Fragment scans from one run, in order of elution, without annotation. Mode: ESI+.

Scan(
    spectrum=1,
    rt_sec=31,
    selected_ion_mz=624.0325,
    mz_array=[393.9695, 455.9838, 475.9905, 477.9870, 540.0038, 558.0148, 622.0284],
    intensity_array=[3, 3, 3, 5, 11, 4, 100]
)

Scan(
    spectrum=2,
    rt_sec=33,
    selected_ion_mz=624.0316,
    mz_array=[393.9694, 455.9847, 475.9916, 477.9873, 540.0043, 558.0139, 622.0284, 624.0310],
    intensity_array=[3, 2, 3, 4, 11, 4, 100, 2]
)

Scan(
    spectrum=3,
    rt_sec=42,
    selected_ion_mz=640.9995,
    mz_array=[103.0065, 152.0580, 175.1258, 197.1228, 208.9869, 219.9666, 221.0538, 245.9386, 246.1163, 268.9766, 288.9802, 300.1836, 330.0590, 360.2073, 375.2093, 378.9727, 407.0131, 408.6911, 426.3379, 435.0171, 436.9429, 460.9793, 468.2785, 497.0010, 516.2395, 518.0005, 538.9752, 539.3029, 540.0019, 541.9961, 563.1116, 602.0196, 603.0236, 622.0180, 631.5145, 637.9757],
    intensity_array=[11, 11, 10, 13, 13, 11, 11, 10, 13, 10, 10, 12, 13, 11, 10, 10, 11, 14, 10, 11, 11, 11, 11, 11, 10, 14, 12, 11, 17, 31, 14, 100, 18, 13, 12, 15]
)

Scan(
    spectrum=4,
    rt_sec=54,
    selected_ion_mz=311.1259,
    mz_array=[104.0320, 114.0915, 114.1101, 120.0772, 122.9710, 129.1035, 141.0531, 147.1180, 150.0544, 152.0367, 159.0617, 160.0983, 168.1111, 168.9679, 170.0465, 186.0181, 188.0237, 188.0579, 196.0389, 197.1056, 198.0426, 198.0919, 199.0443, 199.1095, 204.0321, 207.0720, 213.1427, 216.0534, 224.1225, 234.0646, 242.1876, 252.0899, 281.0976, 283.1443, 299.1022, 308.1330],
    intensity_array=[10, 17, 9, 9, 7, 12, 10, 8, 11, 38, 16, 10, 8, 10, 56, 10, 8, 33, 8, 9, 100, 20, 13, 8, 12, 9, 8, 68, 7, 16, 8, 8, 15, 7, 37, 8]
)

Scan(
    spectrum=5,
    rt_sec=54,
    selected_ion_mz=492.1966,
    mz_array=[152.0340, 170.0483, 172.0432, 173.0464, 177.0754, 188.0578, 190.0535, 208.0640, 226.0722, 265.1197, 265.9891, 266.0294, 266.1228, 282.0649, 283.1302, 284.0394, 284.1366, 285.0434, 285.1267, 286.1309, 301.1426, 302.0513, 302.1468, 303.0533, 303.1367, 304.1369, 305.1318, 321.1467, 322.1483, 379.1136, 379.1938, 380.1175, 381.1161, 387.0452, 397.1226, 398.1282],
    intensity_array=[7, 9, 82, 8, 4, 7, 100, 35, 5, 30, 5, 32, 5, 4, 38, 33, 10, 11, 47, 14, 17, 31, 4, 4, 51, 6, 4, 5, 4, 40, 4, 9, 5, 4, 25, 5]
)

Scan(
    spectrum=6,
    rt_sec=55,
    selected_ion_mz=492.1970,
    mz_array=[136.0730, 152.0353, 170.0462, 172.0425, 188.0563, 190.0533, 191.0593, 208.0644, 209.0642, 226.0742, 227.0885, 265.1207, 265.9852, 266.0295, 267.0342, 283.1304, 283.9955, 284.0403, 284.1338, 285.0442, 285.1262, 286.1289, 288.1184, 299.1045, 301.1405, 302.0509, 302.1436, 303.0535, 303.1369, 304.1406, 321.1479, 379.1135, 380.1223, 397.1218, 398.1185, 399.1255],
    intensity_array=[3, 7, 9, 77, 5, 100, 6, 47, 8, 7, 3, 27, 4, 33, 4, 49, 4, 36, 5, 5, 68, 10, 3, 3, 26, 28, 5, 3, 53, 9, 3, 42, 10, 24, 3, 3]
)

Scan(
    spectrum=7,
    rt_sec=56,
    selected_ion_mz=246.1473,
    mz_array=[51.9832, 56.9401, 95.9926, 96.0795, 96.8632, 96.9806, 97.9933, 106.1266, 109.0647, 114.0902, 116.0163, 130.0486, 132.0994, 133.0639, 136.0114, 136.0727, 140.9728, 142.0680, 143.0692, 144.0638, 151.0745, 151.1205, 152.0373, 153.0389, 153.0727, 154.0349, 154.0788, 157.0669, 160.0793, 170.0476, 171.0489, 188.0591, 191.1327, 192.1425, 199.1110, 206.0674],
    intensity_array=[4, 3, 3, 7, 3, 5, 4, 4, 4, 11, 3, 3, 3, 12, 3, 100, 3, 33, 3, 4, 84, 3, 45, 4, 6, 3, 3, 3, 45, 68, 6, 26, 4, 3, 8, 6]
)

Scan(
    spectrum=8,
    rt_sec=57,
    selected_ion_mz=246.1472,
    mz_array=[91.0338, 94.0685, 96.0826, 104.0685, 113.9615, 114.0912, 129.1028, 130.0495, 132.0984, 133.0632, 136.0207, 136.0726, 141.0247, 142.0131, 142.0687, 148.1009, 151.0424, 151.0739, 152.0369, 153.0743, 154.8279, 155.1174, 160.0228, 160.0798, 170.0480, 172.0531, 176.0769, 179.2323, 188.0575, 188.1026, 190.1068, 199.1132, 202.0801, 204.0340, 206.0694, 207.0731],
    intensity_array=[4, 3, 3, 3, 5, 16, 3, 5, 5, 22, 3, 66, 3, 3, 29, 3, 3, 100, 36, 3, 4, 3, 3, 30, 39, 3, 4, 3, 37, 4, 3, 8, 3, 3, 15, 4]
)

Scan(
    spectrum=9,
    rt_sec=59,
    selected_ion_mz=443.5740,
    mz_array=[133.0604, 141.1688, 146.0855, 152.0366, 170.0280, 170.0476, 171.0291, 172.0399, 188.0410, 188.0586, 193.0993, 207.8737, 214.0134, 215.0288, 216.0546, 216.1423, 232.0316, 232.7354, 233.0439, 241.0778, 243.0422, 250.9267, 251.0541, 281.0923, 282.0954, 283.0971, 285.0855, 299.1051, 300.1046, 301.1061, 302.1068, 303.1324, 327.0929, 328.1130, 387.0327, 416.0259],
    intensity_array=[23, 18, 16, 19, 29, 16, 32, 25, 31, 25, 15, 15, 39, 28, 20, 15, 21, 17, 72, 18, 16, 17, 22, 20, 40, 39, 26, 100, 91, 58, 29, 16, 19, 27, 23, 16]
)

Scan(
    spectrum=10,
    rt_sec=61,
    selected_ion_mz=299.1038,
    mz_array=[62.9038, 114.0913, 127.9918, 129.1029, 130.0872, 133.0673, 142.0710, 143.0003, 147.0891, 151.0741, 152.0391, 157.0745, 157.0983, 157.8877, 159.0562, 160.0803, 168.0071, 170.0237, 170.0489, 175.9135, 186.1450, 188.0336, 188.0576, 189.0347, 190.0269, 197.0701, 199.1144, 201.0045, 204.1136, 231.0258, 248.9657, 249.8698, 251.0275, 257.2455, 283.1243, 299.1047],
    intensity_array=[10, 17, 11, 9, 11, 12, 10, 10, 10, 100, 20, 11, 10, 9, 9, 37, 12, 18, 37, 9, 9, 10, 18, 12, 9, 9, 11, 15, 11, 13, 13, 10, 10, 12, 9, 32]
)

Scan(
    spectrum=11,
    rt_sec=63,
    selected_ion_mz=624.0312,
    mz_array=[393.9694, 455.9848, 475.9916, 477.9875, 540.0045, 558.0146, 622.0284, 624.0314],
    intensity_array=[3, 3, 3, 5, 12, 4, 100, 2]
)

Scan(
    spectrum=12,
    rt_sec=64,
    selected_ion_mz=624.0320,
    mz_array=[393.9687, 413.9745, 415.9716, 455.9863, 475.9913, 477.9873, 540.0043, 541.0069, 558.0151, 622.0284, 624.0324],
    intensity_array=[3, 2, 2, 2, 3, 5, 13, 2, 4, 100, 2]
)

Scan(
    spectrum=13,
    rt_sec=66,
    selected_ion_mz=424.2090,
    mz_array=[152.0375, 170.0469, 188.0576, 198.0428, 199.0461, 200.0455, 216.0529, 217.0556, 234.0634, 235.0687, 236.0644, 283.1306, 311.1266, 312.1273, 329.1369, 330.1418],
    intensity_array=[5, 8, 8, 94, 8, 2, 100, 9, 32, 2, 2, 2, 27, 3, 7, 3]
)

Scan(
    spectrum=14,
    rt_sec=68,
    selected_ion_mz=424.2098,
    mz_array=[152.0379, 170.0465, 188.0574, 198.0422, 199.0464, 200.0422, 216.0530, 217.0560, 218.0524, 234.0633, 235.0679, 283.1285, 311.1263, 312.1338, 329.1363],
    intensity_array=[5, 7, 5, 100, 7, 2, 97, 9, 2, 28, 5, 2, 22, 3, 5]
)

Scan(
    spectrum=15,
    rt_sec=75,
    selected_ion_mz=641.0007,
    mz_array=[138.1151, 153.0620, 160.9595, 217.1340, 242.9738, 270.1060, 286.1086, 291.9956, 297.0683, 297.9895, 307.9863, 309.9604, 352.0153, 354.0022, 393.9741, 414.0535, 429.0390, 431.0836, 435.9890, 441.9603, 455.9869, 463.9445, 468.9157, 506.1407, 518.0046, 529.2047, 539.9998, 548.4681, 577.9634, 582.0054, 582.0547, 596.4885, 602.0173, 602.1479, 603.0201, 622.0250],
    intensity_array=[8, 8, 8, 10, 9, 9, 8, 9, 9, 8, 9, 9, 7, 10, 11, 8, 7, 9, 8, 8, 11, 10, 8, 7, 13, 8, 8, 7, 8, 9, 7, 7, 100, 8, 15, 8]
)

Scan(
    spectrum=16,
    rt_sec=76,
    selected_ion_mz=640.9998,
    mz_array=[136.0740, 172.1061, 244.2055, 249.9419, 269.0583, 299.0966, 303.0976, 334.0363, 366.0636, 371.9669, 373.9575, 395.0914, 416.0297, 417.0439, 446.1532, 455.9896, 483.2016, 483.2977, 484.0321, 489.1183, 504.2330, 517.9920, 539.0033, 539.1787, 539.9953, 544.3838, 553.2687, 554.2557, 582.0316, 596.7070, 602.0195, 603.0219, 619.9762, 622.0753, 637.9688, 638.0406],
    intensity_array=[13, 11, 14, 12, 13, 13, 12, 15, 12, 13, 16, 13, 12, 14, 11, 17, 15, 14, 14, 11, 14, 16, 13, 14, 42, 14, 13, 18, 20, 12, 100, 31, 14, 12, 13, 12]
)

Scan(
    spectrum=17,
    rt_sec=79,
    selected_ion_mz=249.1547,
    mz_array=[59.9902, 98.0563, 108.0581, 112.0870, 114.0973, 115.0803, 115.9616, 119.0806, 121.0622, 124.0887, 127.8658, 130.0939, 133.9698, 136.0717, 137.0727, 138.0777, 142.9883, 152.0308, 154.0828, 156.9821, 157.1142, 158.0986, 158.9558, 159.0942, 160.0755, 167.0585, 170.0469, 175.1182, 185.9875, 195.1020, 200.8043, 206.1233, 207.0338, 224.1669],
    intensity_array=[7, 10, 8, 4, 5, 4, 5, 7, 7, 11, 5, 4, 9, 100, 21, 6, 6, 6, 6, 5, 6, 6, 7, 7, 7, 6, 9, 18, 5, 5, 7, 7, 5, 7]
)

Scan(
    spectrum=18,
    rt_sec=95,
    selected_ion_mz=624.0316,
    mz_array=[393.9690, 413.9750, 455.9857, 475.9908, 477.9872, 540.0042, 558.0142, 622.0287, 624.0307],
    intensity_array=[3, 2, 3, 3, 4, 12, 5, 100, 2]
)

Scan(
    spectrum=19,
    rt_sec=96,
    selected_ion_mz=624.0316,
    mz_array=[393.9687, 413.9755, 415.9717, 455.9853, 475.9910, 477.9871, 540.0042, 558.0136, 622.0284, 624.0312],
    intensity_array=[4, 2, 2, 2, 3, 5, 13, 4, 100, 2]
)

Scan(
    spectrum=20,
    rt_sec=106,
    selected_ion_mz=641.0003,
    mz_array=[135.0071, 152.0651, 164.1858, 177.0091, 186.0119, 186.1204, 187.0598, 206.1033, 228.1396, 228.9660, 248.9121, 269.8576, 275.1899, 286.9362, 287.1282, 317.9517, 318.9839, 329.1677, 331.9483, 352.9967, 375.9529, 393.9650, 409.8776, 419.3530, 436.0502, 438.0200, 455.9879, 477.0080, 537.9997, 582.0184, 602.0220, 603.0239, 606.4722, 622.0282, 638.3568, 638.9746],
    intensity_array=[9, 12, 11, 13, 11, 11, 12, 14, 10, 11, 11, 12, 10, 10, 13, 10, 11, 12, 10, 10, 11, 12, 14, 11, 11, 10, 12, 10, 15, 16, 100, 28, 10, 11, 11, 11]
)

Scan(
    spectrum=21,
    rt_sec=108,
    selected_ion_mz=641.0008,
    mz_array=[159.0084, 186.1312, 191.9579, 195.9052, 214.1156, 244.1619, 247.0278, 290.0070, 308.9637, 321.0001, 331.2121, 332.9943, 333.0233, 351.9481, 359.2498, 412.7923, 432.4093, 472.8494, 474.9741, 491.5082, 517.9993, 525.9993, 539.2662, 540.0101, 554.7278, 562.0084, 582.0144, 582.0516, 600.6999, 602.0155, 603.0182, 604.0076, 619.9625, 637.9645, 639.3163, 640.9995],
    intensity_array=[12, 13, 9, 9, 10, 10, 9, 10, 10, 15, 14, 11, 9, 10, 9, 10, 11, 9, 11, 11, 12, 10, 10, 12, 9, 12, 26, 10, 9, 100, 19, 10, 10, 10, 10, 10]
)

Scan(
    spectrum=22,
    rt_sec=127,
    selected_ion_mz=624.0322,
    mz_array=[393.9681, 455.9850, 475.9909, 477.9866, 540.0035, 558.0137, 622.0281, 624.0314],
    intensity_array=[4, 3, 3, 5, 12, 4, 100, 2]
)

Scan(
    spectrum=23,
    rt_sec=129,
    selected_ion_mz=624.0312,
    mz_array=[393.9685, 413.9749, 415.9704, 455.9843, 475.9920, 477.9879, 540.0037, 558.0139, 622.0283],
    intensity_array=[3, 2, 2, 3, 3, 5, 13, 4, 100]
)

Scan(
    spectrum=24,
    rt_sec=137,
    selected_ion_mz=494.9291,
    mz_array=[101.0682, 111.0770, 127.0863, 129.1004, 144.0748, 147.1098, 155.0765, 155.1222, 167.0773, 168.9238, 169.1002, 171.1111, 173.1308, 174.0863, 183.1143, 189.0828, 205.0004, 210.0947, 216.0974, 217.0798, 218.1458, 226.1560, 240.1351, 244.1644, 245.1674, 251.1554, 269.1560, 285.1254, 299.1346, 345.2123, 351.0163, 356.2045, 366.1767, 415.2068, 425.2532, 442.2596],
    intensity_array=[12, 11, 18, 63, 13, 24, 12, 14, 11, 12, 14, 13, 12, 14, 14, 12, 11, 14, 22, 14, 12, 28, 11, 100, 13, 17, 11, 14, 15, 16, 12, 14, 11, 11, 11, 11]
)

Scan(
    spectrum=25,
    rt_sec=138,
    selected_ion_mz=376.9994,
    mz_array=[110.0711, 111.0686, 112.9916, 113.9614, 115.9579, 129.1011, 130.0825, 131.0780, 141.0994, 153.0988, 155.0835, 169.0970, 172.0837, 175.1157, 179.1044, 188.9841, 191.0830, 198.0611, 200.0806, 204.1361, 226.1832, 228.1125, 234.0591, 243.0854, 244.0861, 255.1452, 258.1568, 265.1856, 279.1849, 314.1880, 314.8049, 320.1067, 337.1896, 355.1967, 358.2445, 363.1901],
    intensity_array=[23, 12, 12, 17, 17, 31, 19, 21, 15, 12, 13, 17, 36, 32, 18, 13, 13, 17, 26, 12, 16, 16, 12, 100, 18, 17, 14, 12, 17, 14, 12, 12, 12, 13, 13, 17]
)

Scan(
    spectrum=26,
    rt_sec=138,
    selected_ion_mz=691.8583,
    mz_array=[126.0568, 129.1011, 141.1004, 142.1036, 145.0975, 147.1095, 169.0958, 169.1302, 170.0990, 173.0897, 187.1050, 197.1274, 213.0806, 240.1336, 258.1399, 270.1437, 276.1529, 298.1394, 326.1693, 399.1844, 442.2251, 452.2134, 470.2203, 472.2754, 473.2772, 519.9932, 540.0016, 542.0067, 571.2687, 582.0090, 602.0213, 605.8179, 606.3158, 606.8068, 622.0277, 640.3604],
    intensity_array=[13, 22, 54, 14, 24, 12, 100, 14, 13, 32, 14, 20, 14, 16, 28, 28, 31, 41, 18, 22, 17, 20, 26, 58, 22, 13, 35, 18, 22, 14, 36, 41, 29, 23, 18, 52]
)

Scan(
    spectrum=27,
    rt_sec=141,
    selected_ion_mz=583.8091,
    mz_array=[113.0684, 120.0804, 129.1019, 130.0981, 131.0797, 141.0637, 141.1001, 147.1123, 157.0924, 159.0758, 169.0934, 170.0907, 198.0856, 199.0895, 201.1198, 204.0836, 207.1105, 215.1128, 216.0987, 228.1322, 240.1335, 259.1374, 261.1534, 276.1686, 289.9441, 313.1840, 325.2198, 341.1515, 351.1840, 374.2346, 393.9689, 455.9863, 485.3011, 486.2648, 533.3038, 558.0107],
    intensity_array=[17, 22, 100, 14, 26, 30, 16, 21, 14, 31, 20, 13, 67, 15, 14, 19, 14, 16, 45, 15, 22, 23, 28, 27, 15, 17, 15, 25, 14, 16, 16, 20, 14, 14, 13, 64]
)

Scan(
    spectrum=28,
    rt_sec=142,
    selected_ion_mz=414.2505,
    mz_array=[101.0690, 102.0540, 110.0698, 114.0909, 119.0478, 129.1006, 130.0840, 130.0991, 136.0746, 136.0971, 140.0655, 155.1149, 157.0983, 159.0759, 167.0774, 169.0942, 173.1295, 175.1189, 187.1058, 189.1251, 193.0965, 197.1272, 205.1098, 209.1035, 213.0829, 215.1329, 221.0960, 240.1355, 254.1277, 258.1437, 279.0976, 279.1366, 298.1724, 331.2301, 382.1526, 384.2540],
    intensity_array=[28, 21, 32, 24, 58, 84, 39, 36, 100, 25, 21, 55, 27, 31, 32, 24, 17, 37, 36, 18, 49, 35, 16, 17, 19, 43, 24, 25, 17, 28, 35, 21, 23, 18, 18, 20]
)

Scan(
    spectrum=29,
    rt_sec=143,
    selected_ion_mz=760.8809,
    mz_array=[130.0479, 141.1003, 169.0956, 195.0754, 213.0858, 240.1315, 241.0812, 241.1393, 258.1432, 259.0907, 276.1524, 283.1747, 298.1371, 311.1686, 324.1183, 332.1498, 337.1844, 342.1272, 343.1296, 360.1375, 380.2294, 408.2216, 413.1646, 414.1673, 426.2304, 431.1736, 444.2421, 445.2432, 479.2597, 541.2952, 542.2968, 545.7999, 546.2986, 612.3310, 613.3336, 683.3721],
    intensity_array=[8, 9, 45, 12, 26, 44, 28, 7, 8, 19, 8, 7, 8, 10, 8, 6, 8, 100, 19, 30, 9, 24, 53, 16, 8, 17, 38, 15, 12, 17, 7, 11, 6, 29, 11, 10]
)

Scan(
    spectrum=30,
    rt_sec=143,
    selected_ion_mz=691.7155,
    mz_array=[102.0542, 129.1014, 141.0999, 169.0955, 185.0905, 195.0728, 197.1286, 213.0842, 240.1328, 241.0813, 259.0930, 266.1422, 275.2038, 284.1747, 311.1671, 312.1701, 316.1093, 324.1160, 337.1863, 342.1276, 343.1291, 344.1342, 360.1380, 382.2024, 412.2202, 413.1651, 471.3272, 479.2600, 522.2986, 523.2872, 546.8466, 547.3420, 550.2932, 602.0222, 622.0209, 623.3480],
    intensity_array=[30, 19, 42, 49, 14, 16, 14, 36, 85, 35, 41, 15, 19, 14, 40, 15, 17, 19, 23, 100, 15, 16, 37, 14, 15, 41, 25, 16, 19, 25, 24, 14, 23, 25, 23, 15]
)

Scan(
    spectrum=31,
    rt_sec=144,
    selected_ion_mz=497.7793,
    mz_array=[101.0683, 120.0785, 127.0888, 129.1014, 130.0862, 137.0784, 141.0998, 147.1081, 155.0808, 169.0947, 169.1296, 171.1128, 181.0966, 185.0979, 187.1062, 187.1420, 197.1275, 199.1054, 216.0991, 226.1142, 240.1325, 253.1325, 258.1415, 266.1836, 270.1419, 276.1523, 298.1393, 306.6643, 325.1817, 337.2158, 347.1869, 352.1494, 368.1925, 444.2450, 445.2449, 484.2725],
    intensity_array=[17, 19, 23, 35, 35, 19, 100, 22, 17, 73, 16, 37, 27, 20, 45, 31, 24, 31, 31, 19, 24, 18, 33, 17, 54, 26, 42, 26, 17, 17, 31, 21, 18, 63, 22, 20]
)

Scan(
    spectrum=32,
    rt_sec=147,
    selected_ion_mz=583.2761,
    mz_array=[102.0536, 110.0713, 112.0871, 129.0658, 129.1039, 136.0746, 155.0809, 169.1330, 175.1172, 178.1338, 187.0698, 201.0833, 201.1226, 207.1107, 213.0844, 223.1522, 230.1123, 247.1100, 251.1478, 258.1057, 265.1132, 272.1161, 275.1003, 293.1175, 304.1604, 313.1809, 314.1696, 329.1412, 361.1937, 362.2004, 379.2070, 393.1776, 488.2791, 558.0190, 563.3321, 581.3409],
    intensity_array=[47, 29, 21, 36, 21, 100, 23, 27, 76, 23, 41, 45, 21, 23, 23, 56, 38, 42, 56, 85, 27, 27, 24, 22, 23, 23, 20, 23, 29, 21, 25, 21, 46, 33, 21, 27]
)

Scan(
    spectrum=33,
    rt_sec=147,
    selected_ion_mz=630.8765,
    mz_array=[110.0674, 129.1006, 147.0755, 158.0906, 159.1117, 167.1124, 169.0927, 169.1322, 171.1112, 173.1265, 183.1183, 187.1053, 197.1255, 201.1228, 216.1396, 228.1353, 229.1336, 230.1145, 248.1568, 253.1216, 254.1461, 255.1170, 256.1250, 258.1504, 284.1579, 296.1315, 300.1900, 329.1573, 331.1186, 358.2007, 387.2625, 402.1516, 440.2458, 487.2836, 530.8121, 568.3460],
    intensity_array=[21, 63, 24, 20, 24, 21, 30, 26, 26, 89, 21, 22, 84, 100, 45, 23, 21, 23, 41, 27, 39, 23, 25, 24, 27, 24, 30, 29, 22, 30, 22, 30, 25, 20, 28, 23]
)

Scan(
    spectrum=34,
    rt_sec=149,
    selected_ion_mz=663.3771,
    mz_array=[99.0587, 129.1021, 143.0453, 169.0949, 175.1198, 181.0650, 185.0535, 200.1377, 201.1169, 212.1019, 213.0480, 230.0750, 230.1491, 231.0809, 261.1576, 282.1398, 298.1469, 311.1020, 315.1648, 316.1640, 325.1480, 326.1422, 332.1532, 342.2124, 386.1738, 392.8435, 396.1902, 455.2128, 456.2944, 469.2727, 492.3026, 528.2393, 602.0132, 622.0315, 661.3782, 663.3734],
    intensity_array=[12, 13, 18, 29, 24, 13, 38, 19, 16, 16, 23, 100, 12, 22, 16, 19, 22, 16, 18, 13, 14, 12, 15, 12, 22, 12, 14, 12, 41, 16, 11, 13, 23, 17, 16, 34]
)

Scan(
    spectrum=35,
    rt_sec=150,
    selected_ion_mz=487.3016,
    mz_array=[129.1016, 130.1024, 139.0861, 145.0588, 147.1072, 156.0813, 157.0938, 157.1333, 159.0724, 159.0919, 173.1291, 175.0258, 181.0800, 185.1261, 187.1035, 195.1088, 201.1226, 202.1252, 211.1112, 212.1038, 215.1408, 226.1165, 226.1534, 242.1476, 244.1255, 255.1164, 256.1234, 256.1664, 271.1399, 272.1574, 273.1684, 278.1545, 284.1511, 343.1949, 357.1655, 429.2806],
    intensity_array=[100, 20, 17, 20, 16, 15, 20, 22, 15, 15, 26, 18, 36, 21, 20, 19, 42, 21, 16, 15, 26, 20, 16, 30, 30, 56, 21, 19, 15, 42, 17, 16, 16, 22, 17, 16]
)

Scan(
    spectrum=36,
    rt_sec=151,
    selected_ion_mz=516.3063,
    mz_array=[120.0815, 129.1022, 130.0484, 147.0768, 153.0988, 155.0762, 168.1135, 169.1331, 171.1131, 173.1266, 175.1128, 186.1239, 197.1316, 198.1234, 201.1230, 203.1169, 214.1153, 216.1360, 240.1335, 246.1449, 251.1548, 254.1498, 255.1329, 256.1638, 265.1194, 266.1091, 267.1703, 272.1560, 282.1700, 286.1461, 294.1802, 381.1623, 400.2589, 401.1713, 406.2035, 414.2474],
    intensity_array=[9, 35, 31, 28, 10, 14, 11, 12, 14, 100, 10, 10, 10, 12, 34, 11, 12, 13, 9, 10, 10, 20, 9, 9, 10, 10, 10, 15, 10, 18, 14, 9, 10, 10, 11, 10]
)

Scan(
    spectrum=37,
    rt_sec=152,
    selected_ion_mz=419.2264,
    mz_array=[110.0712, 120.0791, 127.0861, 129.1002, 130.0835, 131.0845, 147.1120, 155.0797, 156.0789, 169.1319, 173.1257, 183.1484, 187.0678, 197.1280, 199.1063, 199.1785, 200.1854, 211.1192, 212.1182, 215.1363, 216.1332, 217.1343, 218.1511, 227.1058, 228.1391, 245.1254, 256.1267, 272.1606, 284.1217, 285.1263, 307.6766, 331.2296, 369.2132, 373.2050, 397.2035, 398.2111],
    intensity_array=[15, 40, 25, 43, 41, 12, 42, 74, 11, 45, 21, 15, 13, 35, 11, 42, 13, 12, 11, 13, 11, 21, 26, 16, 11, 18, 21, 31, 100, 18, 18, 27, 13, 17, 32, 11]
)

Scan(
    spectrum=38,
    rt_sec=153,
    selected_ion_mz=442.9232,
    mz_array=[110.0687, 120.0795, 127.0863, 129.1011, 136.0755, 140.0668, 141.1006, 143.1169, 147.1105, 155.0802, 158.0885, 169.1316, 172.1447, 175.1194, 177.1022, 181.1317, 185.0920, 187.1058, 189.0864, 197.1261, 199.1829, 215.1385, 217.0809, 218.0849, 228.1330, 242.1113, 248.1587, 257.1585, 270.1555, 284.1573, 313.1498, 316.1910, 330.1621, 344.1898, 361.2444, 441.2421],
    intensity_array=[20, 18, 18, 76, 25, 19, 19, 28, 52, 27, 20, 23, 17, 31, 17, 18, 27, 39, 53, 25, 19, 35, 68, 27, 21, 42, 38, 19, 17, 26, 21, 22, 38, 100, 29, 52]
)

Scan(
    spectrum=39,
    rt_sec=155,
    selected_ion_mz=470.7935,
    mz_array=[101.0701, 129.1004, 130.0508, 130.1076, 131.1165, 137.0784, 141.1013, 143.1189, 157.1315, 158.0923, 166.0888, 169.0953, 171.1122, 185.1268, 186.0852, 186.1212, 187.1044, 187.1408, 195.1133, 199.1801, 201.0830, 201.1237, 203.1164, 208.0954, 212.1356, 218.1086, 225.1211, 230.1479, 231.1524, 242.1463, 254.1492, 281.1614, 282.1403, 300.1886, 325.2178, 383.1912],
    intensity_array=[13, 100, 18, 12, 25, 9, 23, 23, 10, 13, 10, 30, 14, 13, 18, 11, 15, 14, 12, 14, 10, 10, 11, 16, 14, 13, 27, 46, 11, 11, 11, 10, 10, 32, 13, 10]
)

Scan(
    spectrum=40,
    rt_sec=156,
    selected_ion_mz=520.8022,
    mz_array=[127.0857, 128.0892, 129.1005, 130.0854, 147.1121, 155.0802, 156.0838, 169.1321, 187.1057, 189.0860, 197.1273, 199.1803, 215.1373, 217.0799, 230.1486, 243.1298, 248.1591, 252.1313, 266.1480, 284.1594, 285.1605, 298.1389, 312.1534, 316.1485, 323.2055, 330.1642, 331.1667, 361.2429, 385.2042, 395.1890, 413.2017, 414.2027, 429.2321, 474.3265, 492.2873, 498.2886],
    intensity_array=[100, 9, 11, 7, 10, 62, 6, 44, 5, 12, 34, 5, 9, 39, 5, 9, 20, 10, 7, 27, 6, 13, 6, 11, 5, 31, 7, 7, 9, 13, 39, 13, 5, 6, 5, 13]
)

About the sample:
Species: Homo sapiens
Acquired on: maXis
Study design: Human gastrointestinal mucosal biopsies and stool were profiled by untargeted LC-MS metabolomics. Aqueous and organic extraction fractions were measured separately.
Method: organic extract, maXis
Material: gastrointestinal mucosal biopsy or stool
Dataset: Human dataset
Repository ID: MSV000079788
